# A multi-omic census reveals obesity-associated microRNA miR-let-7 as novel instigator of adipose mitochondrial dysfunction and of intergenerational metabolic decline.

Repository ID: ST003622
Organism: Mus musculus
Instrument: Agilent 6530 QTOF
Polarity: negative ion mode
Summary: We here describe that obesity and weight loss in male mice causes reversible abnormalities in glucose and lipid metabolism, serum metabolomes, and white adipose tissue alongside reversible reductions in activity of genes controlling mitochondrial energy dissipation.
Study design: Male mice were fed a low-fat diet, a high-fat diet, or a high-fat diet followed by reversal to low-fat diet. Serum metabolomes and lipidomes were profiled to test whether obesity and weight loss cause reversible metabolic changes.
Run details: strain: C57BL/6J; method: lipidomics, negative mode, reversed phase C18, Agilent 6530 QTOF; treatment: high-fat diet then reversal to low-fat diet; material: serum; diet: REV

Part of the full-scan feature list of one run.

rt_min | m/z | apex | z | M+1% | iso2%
5.72 | 716.522 | 8.8e3 | 1 | 43 | 13
5.74 | 804.516 | 8.8e3 | 1 | 45 | -
5.74 | 852.610 | 8.2e3 | 1 | 60 | 23
5.75 | 722.511 | 4.7e4 | 1 | 46 | -
5.75 | 700.525 | 3.3e3 | 1 | 52 | -
5.76 | 1008.612 | 6.6e3 | 1 | 54 | -
5.77 | 596.524 | 3.6e4 | 1 | 41 | 11
5.77 | 536.502 | 4.6e3 | 1 | 36 | -
5.78 | 830.549 | 6.1e3 | 1 | 50 | -
5.78 | 1002.595 | 3.9e3 | 1 | 66 | 23
5.79 | 748.526 | 4.4e4 | 1 | 47 | 13
5.79 | 926.609 | 3.3e4 | 1 | 55 | 19
5.79 | 770.568 | 7.8e3 | 1 | 45 | -
5.80 | 904.628 | 5.9e3 | 1 | 70 | 21
5.80 | 898.583 | 5.9e3 | 1 | 61 | -
5.80 | 1630.200 | 5.2e3 | 1 | 95 | 58
5.80 | 874.616 | 4.0e3 | 1 | 53 | -
5.81 | 844.607 | 4.3e5 | 1 | 51 | 15
5.82 | 724.524 | 1.1e4 | 1 | 38 | -
5.83 | 59.076 | 3.5e3 | - | - | -
5.84 | 644.528 | 4.1e3 | 1 | 50 | 22
5.85 | 892.607 | 6.8e4 | 1 | 55 | -
5.86 | 772.528 | 2.4e4 | 1 | 53 | -
5.86 | 794.569 | 5.7e3 | 1 | 45 | -
5.86 | 974.610 | 5.5e3 | 1 | 59 | -
5.86 | 832.602 | 3.9e3 | 1 | 50 | -
5.87 | 854.573 | 3.5e3 | 1 | 50 | -
5.88 | 868.607 | 2.8e5 | 1 | 52 | -
5.88 | 922.586 | 3.5e3 | 1 | 55 | 26
5.89 | 774.540 | 4.7e3 | 1 | 47 | -
5.91 | 950.609 | 2.1e4 | 1 | 59 | -
5.91 | 591.425 | 8.8e3 | - | - | -
5.92 | 872.620 | 4.1e3 | - | - | -
5.93 | 547.435 | 3.7e3 | 1 | 37 | -
5.93 | 592.429 | 3.3e3 | - | - | -
5.95 | 804.610 | 5.4e3 | 1 | 54 | -
5.95 | 1032.613 | 4.8e3 | 1 | 66 | -
5.96 | 489.393 | 3.5e3 | 1 | 34 | -
5.97 | 918.621 | 3.3e3 | - | - | -
5.98 | 778.618 | 3.4e3 | 1 | 54 | 21
5.99 | 742.538 | 2.9e4 | 1 | 51 | 13
5.99 | 824.543 | 5.9e3 | 1 | 50 | -
5.99 | 821.606 | 5.8e3 | 1 | 41 | 13
6.00 | 894.620 | 1.5e4 | 1 | 50 | -
6.02 | 820.604 | 1.2e4 | - | - | -
6.03 | 598.539 | 4.5e3 | 1 | 47 | -
6.03 | 449.359 | 4.0e3 | 1 | 34 | -
6.03 | 790.538 | 3.2e4 | 1 | 50 | 18
6.03 | 367.357 | 2.1e4 | 1 | 26 | -
6.04 | 843.658 | 1.4e4 | - | - | -
6.05 | 563.435 | 3.8e3 | 1 | 44 | -
6.05 | 930.555 | 3.3e3 | 1 | 68 | 25
6.06 | 766.539 | 8.9e4 | 1 | 50 | 14
6.06 | 848.544 | 1.7e4 | 1 | 51 | 16
6.09 | 870.622 | 7.5e4 | 1 | 51 | 17
6.10 | 952.625 | 1.3e4 | 1 | 53 | -
6.10 | 700.527 | 4.0e3 | 1 | 49 | -
6.11 | 1034.626 | 4.7e3 | 1 | 57 | 23
6.12 | 473.398 | 4.4e4 | 1 | 33 | 7
6.12 | 561.451 | 4.5e3 | 1 | 41 | -
6.15 | 858.622 | 8.7e3 | 1 | 50 | 19
6.22 | 846.622 | 1.2e5 | 1 | 50 | 15
6.22 | 928.625 | 1.8e4 | 1 | 56 | 21
6.22 | 882.623 | 3.8e3 | 1 | 58 | -
6.22 | 1010.628 | 6.7e3 | 1 | 56 | 23
6.24 | 969.610 | 3.8e3 | 1 | 72 | 37
6.25 | 869.670 | 2.0e4 | - | - | -
6.25 | 870.652 | 1.5e4 | - | - | -
6.25 | 915.599 | 9.3e3 | 1 | 65 | 23
6.27 | 951.675 | 3.5e3 | - | - | -
6.31 | 754.619 | 2.0e4 | 1 | 52 | 15
6.31 | 814.640 | 1.7e4 | 1 | 56 | -
6.32 | 831.655 | 4.4e3 | - | - | -
6.32 | 790.593 | 3.5e3 | 1 | 51 | -
6.32 | 487.377 | 8.7e3 | 1 | 36 | 11
6.32 | 854.627 | 4.0e3 | 1 | 55 | -
6.33 | 381.372 | 7.1e3 | - | - | -
6.36 | 561.451 | 5.4e3 | 1 | 35 | -
6.37 | 857.672 | 8.4e3 | 1 | 60 | -
6.37 | 726.543 | 8.9e3 | 1 | 43 | -
6.38 | 856.549 | 1.0e4 | 1 | 56 | -
6.39 | 938.556 | 3.3e3 | 1 | 53 | -
6.40 | 774.543 | 5.7e4 | 1 | 51 | -
6.41 | 780.634 | 4.2e4 | 1 | 51 | 15
6.41 | 840.655 | 3.4e4 | 1 | 50 | -
6.41 | 922.658 | 9.2e3 | 1 | 54 | -
6.41 | 818.613 | 5.7e3 | - | - | -
6.42 | 894.627 | 1.4e4 | 1 | 56 | -
6.42 | 817.625 | 5.6e3 | - | - | -
6.42 | 750.543 | 3.6e4 | 1 | 51 | -
6.42 | 832.549 | 6.7e3 | 1 | 54 | -
6.44 | 728.558 | 1.0e4 | 1 | 45 | 14
6.45 | 816.632 | 1.2e4 | - | - | -
6.46 | 858.564 | 7.9e3 | 1 | 52 | -
6.46 | 817.645 | 5.7e3 | - | - | -
6.47 | 776.558 | 4.4e4 | 1 | 46 | -
6.49 | 752.557 | 2.3e4 | 1 | 47 | -
6.49 | 624.555 | 5.4e3 | 1 | 48 | -
6.50 | 872.639 | 2.0e4 | 1 | 54 | 18
6.50 | 834.561 | 4.7e3 | 1 | 52 | 19
